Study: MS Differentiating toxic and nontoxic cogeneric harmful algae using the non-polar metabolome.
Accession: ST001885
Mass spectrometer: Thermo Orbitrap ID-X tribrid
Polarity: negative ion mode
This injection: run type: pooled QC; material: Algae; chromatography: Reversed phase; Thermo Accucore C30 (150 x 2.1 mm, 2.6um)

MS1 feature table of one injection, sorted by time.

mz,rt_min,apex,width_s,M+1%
529.267,0.92,2.8e5,10,-
543.282,0.92,2.7e5,13,-
467.229,0.92,2.5e5,7,-
459.260,0.92,2.1e5,12,-
437.201,0.92,1.7e5,12,-
309.171,0.92,1.7e5,15,-
493.258,0.92,1.4e5,8,-
385.223,0.93,5.9e5,11,18
443.229,0.93,5.0e5,9,30
343.212,0.93,4.2e5,13,-
515.287,0.93,2.7e5,17,-
589.286,0.93,2.6e5,12,-
557.296,0.93,2.4e5,10,-
449.150,0.94,7.9e5,8,-
174.956,0.94,7.0e5,22,-
355.212,0.94,5.5e5,14,-
413.218,0.94,5.4e5,10,-
221.082,0.94,5.3e5,7,-
397.223,0.94,4.4e5,10,-
513.272,0.94,2.8e5,12,-
453.250,0.94,2.5e5,16,-
159.975,0.94,2.5e5,21,-
559.312,0.94,2.0e5,12,-
253.145,0.94,1.9e5,9,-
403.234,0.94,1.7e5,5,-
1116.709,0.94,1.3e5,3,-
342.200,0.94,1.3e5,6,-
461.232,0.94,1.2e5,4,-
350.126,0.95,7.6e5,8,27
427.234,0.95,4.5e5,23,-
571.275,0.95,3.9e5,12,38
1067.702,0.95,3.7e5,6,-
573.291,0.95,3.2e5,12,-
287.187,0.95,1.8e5,8,-
321.171,0.95,1.6e5,7,-
301.119,0.95,1.4e5,5,-
615.338,0.95,1.4e5,10,-
565.315,0.96,4.9e5,8,-
471.261,0.96,4.2e5,16,-
411.239,0.96,3.9e5,16,-
425.218,0.96,2.8e5,22,-
497.276,0.96,2.6e5,15,-
367.212,0.96,2.6e5,13,-
527.287,0.96,2.6e5,14,-
314.206,0.96,1.9e5,8,-
611.343,0.96,1.3e5,14,-
243.161,0.97,5.0e5,8,-
269.122,0.97,3.8e5,7,-
469.245,0.97,2.9e5,12,-
571.312,0.97,2.4e5,14,-
387.185,0.97,2.3e5,7,-
409.223,0.97,2.0e5,11,-
423.239,0.97,1.6e5,12,-
423.185,0.97,1.5e5,8,-
356.216,0.97,1.4e5,14,-
731.432,0.98,3.7e5,5,-
632.365,0.98,2.5e5,6,-
235.134,0.98,1.7e5,7,-
326.205,0.98,1.6e5,10,-
459.297,0.98,1.5e5,15,-
337.202,0.98,1.4e5,12,-
313.202,0.99,6.7e5,12,-
249.153,0.99,2.7e5,6,-
512.961,0.99,2.7e5,4,-
529.303,0.99,2.4e5,15,-
499.292,0.99,2.4e5,24,-
213.150,0.99,1.7e5,7,-
689.177,0.99,1.7e5,6,-
475.247,0.99,1.3e5,12,-
345.228,0.99,1.2e5,12,-
339.217,1.00,6.3e5,14,27
719.406,1.00,6.2e5,7,56
399.239,1.00,5.1e5,14,24
213.056,1.00,4.2e5,6,-
441.250,1.00,3.8e5,14,-
485.276,1.00,3.1e5,18,-
589.334,1.00,2.7e5,6,-
401.254,1.00,2.3e5,17,-
467.266,1.00,2.1e5,14,-
1093.762,1.00,2.1e5,11,70
473.276,1.00,2.1e5,15,-
687.180,1.00,1.7e5,4,-
1596.040,1.00,1.4e5,6,-
613.359,1.00,1.2e5,34,-
412.242,1.00,1.2e5,15,-
651.203,1.00,1.2e5,4,-
269.176,1.01,6.5e5,11,-
429.250,1.01,3.9e5,15,-
373.223,1.01,3.4e5,14,-
457.281,1.01,3.4e5,17,-
541.303,1.01,2.1e5,17,-
1101.708,1.01,1.7e5,6,-
286.211,1.01,1.4e5,11,-
358.231,1.01,1.4e5,10,-
597.327,1.01,1.2e5,19,-
303.160,1.01,1.2e5,9,-
683.429,1.02,7.8e5,9,49
327.218,1.02,7.6e5,15,22
369.228,1.02,4.4e5,18,-
455.266,1.02,3.4e5,20,-
359.126,1.02,2.3e5,8,-
381.228,1.02,2.2e5,14,-
1127.723,1.02,2.1e5,3,-
511.292,1.02,2.0e5,14,-
395.244,1.02,2.0e5,20,-
543.319,1.02,1.8e5,21,-
717.169,1.02,1.7e5,13,-
384.247,1.02,1.7e5,10,-
305.176,1.02,1.6e5,8,-
583.348,1.02,1.6e5,39,-
437.143,1.02,1.5e5,5,-
391.180,1.02,1.5e5,12,-
437.255,1.02,1.3e5,26,-
501.308,1.02,1.3e5,26,-
418.974,1.02,1.6e5,10,-
629.153,1.02,1.4e5,12,-
173.926,1.02,1.2e5,26,-
285.207,1.03,7.9e5,9,-
425.255,1.03,3.7e5,13,29
462.964,1.03,3.3e5,7,-
371.244,1.03,2.9e5,23,-
1116.709,1.03,1.8e5,9,-
567.317,1.03,1.3e5,10,-
357.228,1.04,6.2e5,13,-
413.255,1.04,4.9e5,22,31
281.176,1.04,2.9e5,12,-
301.202,1.04,2.9e5,10,-
622.359,1.04,2.7e5,11,-
1009.705,1.04,2.1e5,6,58
487.292,1.04,2.0e5,17,-
495.297,1.04,1.8e5,27,-
353.233,1.05,5.3e5,15,-
257.176,1.05,3.5e5,10,-
386.263,1.05,1.6e5,9,-
583.312,1.05,1.5e5,11,-
417.205,1.05,1.5e5,13,-
191.108,1.05,1.4e5,6,-
471.297,1.06,2.8e5,32,-
701.174,1.06,1.5e5,11,-
1079.747,1.06,1.5e5,11,87
539.324,1.06,1.4e5,32,-
585.327,1.06,1.4e5,13,-
160.976,1.06,1.3e5,6,-
488.239,1.06,1.3e5,6,-
534.229,1.07,3.2e5,8,-
652.319,1.07,2.0e5,9,-
409.260,1.07,1.9e5,15,-
383.244,1.08,5.2e5,27,-
420.251,1.08,4.7e5,8,34
638.354,1.08,4.6e5,11,38
1156.625,1.08,3.9e5,7,-
1165.650,1.08,3.4e5,6,-
642.290,1.08,3.3e5,8,-
645.309,1.08,2.6e5,4,45
1068.706,1.08,2.5e5,12,-
295.192,1.08,2.3e5,11,-
373.202,1.08,1.6e5,13,-
294.179,1.08,1.5e5,7,-
644.287,1.08,1.4e5,7,-
359.244,1.08,1.4e5,15,-
581.333,1.08,1.4e5,7,-
297.125,1.09,2.2e5,7,-
374.245,1.09,2.2e5,8,-
283.138,1.09,2.1e5,7,-
354.236,1.09,1.4e5,14,-
1103.679,1.09,1.2e5,13,-
315.218,1.10,2.3e5,9,-
239.129,1.10,1.5e5,8,-
293.176,1.11,7.1e5,8,-
385.259,1.11,4.8e5,22,-
469.281,1.11,3.5e5,25,-
493.318,1.11,2.5e5,11,38
387.286,1.11,2.1e5,6,-
443.302,1.11,1.8e5,38,-
677.281,1.11,1.6e5,9,-
710.363,1.11,1.2e5,10,-
587.343,1.11,1.2e5,17,-
443.265,1.12,2.9e5,19,-
513.308,1.12,2.3e5,33,-
479.266,1.12,1.3e5,13,-
699.158,1.13,6.3e5,14,46
439.270,1.13,3.0e5,24,-
557.333,1.13,1.3e5,38,-
365.233,1.13,1.2e5,17,-
342.236,1.14,4.2e5,10,-
255.823,1.14,2.3e5,6,-
205.840,1.14,1.5e5,14,-
367.249,1.14,7.6e5,16,-
201.802,1.14,6.5e5,4,-
160.842,1.14,6.4e5,3,-
193.816,1.14,3.2e5,4,-
807.490,1.14,2.0e5,7,-
502.076,1.14,1.5e5,4,-
555.317,1.14,1.4e5,27,-
530.089,1.14,1.2e5,12,-
269.130,1.16,4.0e5,7,22
719.340,1.16,4.0e5,6,-
453.286,1.16,2.5e5,30,-
337.238,1.16,1.8e5,12,-
1128.727,1.16,1.5e5,8,-
427.270,1.17,3.6e5,29,-
499.172,1.17,2.9e5,9,29
421.155,1.17,2.5e5,9,-
309.153,1.17,2.0e5,17,-
569.333,1.17,1.8e5,28,-
299.223,1.18,4.0e5,11,16
172.830,1.18,3.1e5,25,-
454.245,1.18,1.3e5,10,-
297.207,1.19,7.5e5,20,-
368.252,1.19,2.1e5,12,-
174.829,1.19,1.6e5,17,-
194.082,1.19,1.2e5,10,-
242.083,1.20,1.6e5,8,-
442.290,1.20,1.3e5,26,-
173.435,1.20,1.2e5,7,-
170.833,1.21,6.1e5,9,-
356.252,1.21,2.1e5,15,-
255.197,1.22,3.5e5,9,-
298.211,1.22,1.4e5,21,-
164.836,1.23,1.9e5,3,-
671.328,1.23,1.4e5,10,54
429.286,1.23,1.3e5,33,-
707.305,1.24,3.1e5,9,45
552.319,1.24,2.7e5,10,41
527.324,1.24,2.3e5,36,-
785.322,1.24,1.6e5,7,37
723.375,1.25,1.8e5,14,-
571.348,1.25,1.7e5,30,39
515.324,1.25,1.4e5,27,-
384.124,1.25,1.4e5,7,-
635.307,1.25,1.2e5,8,-
441.286,1.26,4.1e5,29,-
710.324,1.26,2.9e5,8,-
759.216,1.26,1.5e5,15,-
249.150,1.26,1.3e5,8,-
162.839,1.27,5.5e5,3,-
314.242,1.27,3.7e5,12,-
329.233,1.27,2.8e5,13,-
711.318,1.27,2.4e5,9,-
1165.651,1.29,4.8e5,6,65
208.098,1.30,7.2e5,7,-
399.275,1.30,6.2e5,24,-
425.291,1.30,4.7e5,38,-
529.339,1.30,1.5e5,30,-
972.508,1.30,1.4e5,4,-
562.956,1.31,7.7e5,7,12
293.140,1.31,6.1e5,9,27
173.436,1.31,1.3e5,6,-
518.968,1.31,1.2e5,7,-
381.264,1.32,5.4e5,20,-
168.836,1.32,4.2e5,24,-
787.337,1.32,3.6e5,9,50
415.270,1.32,3.3e5,13,28
172.832,1.32,1.8e5,20,-
833.328,1.32,1.3e5,9,-
709.321,1.33,7.4e5,9,-
673.344,1.33,3.7e5,9,47
289.181,1.33,2.6e5,14,32
467.302,1.33,2.1e5,25,-
423.275,1.33,1.9e5,27,-
971.505,1.34,2.4e5,7,-
312.226,1.34,2.3e5,14,-
1393.701,1.34,1.6e5,6,77
271.228,1.34,1.3e5,10,-
413.291,1.35,3.1e5,28,31
497.313,1.35,2.5e5,27,35
554.333,1.35,2.1e5,9,-
1229.633,1.35,1.4e5,2,66
343.249,1.36,5.1e5,11,21
397.260,1.36,5.1e5,28,-
455.302,1.36,4.4e5,39,-
323.223,1.36,3.7e5,11,25
411.275,1.36,3.5e5,29,36
499.329,1.36,2.3e5,37,-
437.291,1.36,1.8e5,17,-
215.165,1.36,1.6e5,8,-
507.338,1.37,3.6e5,2,-
807.436,1.37,2.9e5,4,41
269.213,1.37,1.7e5,13,-
400.279,1.37,1.6e5,20,-
483.297,1.37,2.6e5,30,-
541.340,1.37,1.8e5,29,-
543.282,1.37,1.4e5,9,-
162.839,1.38,4.0e5,2,-
160.842,1.38,3.3e5,3,-
624.271,1.38,2.8e5,7,-
456.305,1.38,1.2e5,20,-
309.207,1.39,3.1e5,10,-
481.318,1.39,2.2e5,33,-
627.375,1.39,1.4e5,19,-
382.268,1.39,1.3e5,16,-
308.998,1.39,1.2e5,4,-
536.345,1.40,6.1e5,9,24
833.403,1.40,3.9e5,7,42
370.268,1.40,2.3e5,12,-
555.353,1.40,2.1e5,41,-
401.291,1.40,1.8e5,11,-
329.270,1.40,1.4e5,8,-
493.227,1.40,1.2e5,4,-
509.277,1.41,5.7e5,7,-
669.258,1.41,5.1e5,7,38
357.264,1.41,2.4e5,11,-
572.271,1.41,2.1e5,8,-
464.274,1.41,1.5e5,8,-
507.338,1.42,5.4e5,4,-
547.251,1.42,5.2e5,8,36
337.238,1.42,2.9e5,11,24
1065.565,1.42,2.5e5,7,73
1127.724,1.42,2.1e5,6,75
585.364,1.42,1.5e5,21,-
387.275,1.42,1.3e5,21,-
293.213,1.43,5.8e5,7,21
645.343,1.43,2.2e5,7,58
428.310,1.43,1.4e5,28,-
315.196,1.43,1.4e5,9,-
291.197,1.44,7.9e5,9,20
821.452,1.44,7.2e5,5,37
463.271,1.44,4.8e5,14,-
395.280,1.44,4.7e5,21,23
469.237,1.44,2.8e5,11,35
1097.713,1.44,2.2e5,7,-
277.145,1.44,2.1e5,8,-
510.280,1.44,1.9e5,7,-
415.249,1.44,1.6e5,8,-
593.242,1.44,1.2e5,11,-
835.467,1.44,1.2e5,7,-
319.817,1.45,1.3e5,4,-
257.820,1.46,2.9e5,2,-
255.823,1.46,2.1e5,3,-
670.117,1.46,2.1e5,7,-
207.837,1.46,1.8e5,2,-
623.256,1.46,1.7e5,8,-
672.114,1.46,1.7e5,8,-
558.327,1.47,1.8e5,8,-
321.814,1.47,1.5e5,10,-
229.181,1.47,1.5e5,9,-
671.163,1.47,1.2e5,11,-
321.174,1.48,6.1e5,8,22
485.313,1.48,2.6e5,28,-
1098.716,1.48,1.5e5,7,-
279.164,1.48,1.3e5,8,-
597.364,1.48,1.3e5,39,-
612.953,1.49,5.9e5,9,-
511.329,1.49,2.5e5,32,-
478.272,1.49,5.0e5,9,28
671.274,1.49,3.8e5,7,-
511.292,1.50,3.0e5,8,-
313.175,1.50,2.9e5,8,-
547.269,1.51,7.4e5,8,31
580.349,1.52,7.0e5,8,37
419.221,1.52,2.1e5,9,-
420.229,1.52,1.2e5,9,-
384.283,1.53,6.4e5,9,15
289.181,1.53,5.8e5,7,21
823.467,1.53,5.8e5,6,53
1018.632,1.53,3.9e5,6,-
497.313,1.53,2.2e5,2,-
626.287,1.53,2.0e5,7,-
721.365,1.53,1.7e5,7,-
312.168,1.53,1.2e5,12,-
574.286,1.53,1.2e5,7,-
772.504,1.54,4.5e5,7,47
546.743,1.54,4.0e5,6,-
671.349,1.54,3.2e5,8,41
556.349,1.54,3.2e5,6,34
495.334,1.54,2.3e5,46,-
422.255,1.54,2.2e5,7,-
553.340,1.54,1.8e5,19,-
672.277,1.54,1.8e5,3,-
1025.479,1.54,1.7e5,7,53
481.258,1.54,1.5e5,8,-
426.294,1.54,1.3e5,40,-
422.230,1.55,2.7e5,3,-
403.226,1.55,1.7e5,4,-
625.284,1.56,5.9e5,7,-
410.299,1.56,1.7e5,14,-
490.243,1.56,1.4e5,4,-
653.318,1.56,1.2e5,5,-
446.313,1.57,6.1e5,7,19
967.669,1.57,3.0e5,6,73
469.318,1.57,2.8e5,45,-
496.306,1.57,2.7e5,7,-
1019.636,1.57,2.0e5,6,-
173.435,1.57,1.6e5,15,-
497.274,1.57,1.5e5,8,-
538.751,1.58,4.3e5,6,20
497.313,1.58,1.7e5,3,-
409.296,1.59,6.2e5,18,-
574.320,1.59,2.5e5,6,-
1067.701,1.59,1.6e5,7,-
405.017,1.60,1.4e5,9,-
463.217,1.61,3.9e5,10,29
295.228,1.61,1.4e5,11,-
881.418,1.61,1.4e5,6,53
299.223,1.61,2.9e5,9,-
192.989,1.61,1.4e5,67,-
477.271,1.61,1.3e5,7,-
353.200,1.62,6.0e5,8,18
341.212,1.62,5.8e5,11,28
359.222,1.62,3.7e5,15,30
